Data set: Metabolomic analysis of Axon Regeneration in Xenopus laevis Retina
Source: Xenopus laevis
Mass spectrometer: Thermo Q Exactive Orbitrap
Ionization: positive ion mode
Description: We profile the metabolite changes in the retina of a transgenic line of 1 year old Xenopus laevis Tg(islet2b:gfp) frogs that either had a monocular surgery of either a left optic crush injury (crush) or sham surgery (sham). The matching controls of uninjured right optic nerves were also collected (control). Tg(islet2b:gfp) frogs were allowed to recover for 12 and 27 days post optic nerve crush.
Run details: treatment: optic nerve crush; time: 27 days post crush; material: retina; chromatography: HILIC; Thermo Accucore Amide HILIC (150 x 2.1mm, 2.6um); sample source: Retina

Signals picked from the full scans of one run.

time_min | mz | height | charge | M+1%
2.54 | 434.265 | 2.5e5 | - | -
2.54 | 465.260 | 2.5e5 | - | -
2.54 | 570.455 | 2.5e5 | - | -
2.54 | 328.320 | 2.4e5 | - | -
2.54 | 485.244 | 2.4e5 | - | -
2.54 | 334.286 | 2.4e5 | - | -
2.54 | 696.435 | 2.4e5 | - | -
2.54 | 429.317 | 2.4e5 | - | -
2.54 | 200.237 | 2.4e5 | - | -
2.54 | 389.249 | 2.4e5 | - | -
2.54 | 773.442 | 2.4e5 | - | -
2.54 | 557.178 | 2.3e5 | - | -
2.54 | 296.242 | 2.3e5 | - | -
2.54 | 91.054 | 2.3e5 | - | -
2.54 | 376.356 | 2.2e5 | - | -
2.54 | 242.247 | 2.2e5 | - | -
2.54 | 228.231 | 2.2e5 | - | -
2.54 | 516.388 | 2.2e5 | - | -
2.54 | 399.306 | 2.2e5 | - | -
2.54 | 394.322 | 2.1e5 | - | -
2.54 | 155.154 | 2.1e5 | - | -
2.54 | 796.538 | 2.1e5 | 1 | 56
2.54 | 405.260 | 2.1e5 | - | -
2.54 | 415.301 | 2.1e5 | - | -
2.54 | 556.440 | 2.1e5 | - | -
2.54 | 400.304 | 2.1e5 | - | -
2.54 | 677.321 | 2.1e5 | - | -
2.54 | 200.200 | 2.1e5 | - | -
2.54 | 430.242 | 2.1e5 | - | -
2.54 | 173.107 | 2.0e5 | - | -
2.54 | 424.362 | 2.0e5 | - | -
2.54 | 740.461 | 2.0e5 | - | -
2.54 | 416.284 | 2.0e5 | - | -
2.56 | 240.180 | 2.4e5 | - | -
2.63 | 146.117 | 1.9e6 | - | -
2.63 | 88.112 | 1.5e6 | - | -
2.63 | 79.990 | 1.5e6 | - | -
2.63 | 105.110 | 6.3e5 | - | -
2.63 | 95.061 | 4.2e5 | - | -
2.63 | 87.100 | 3.7e5 | - | -
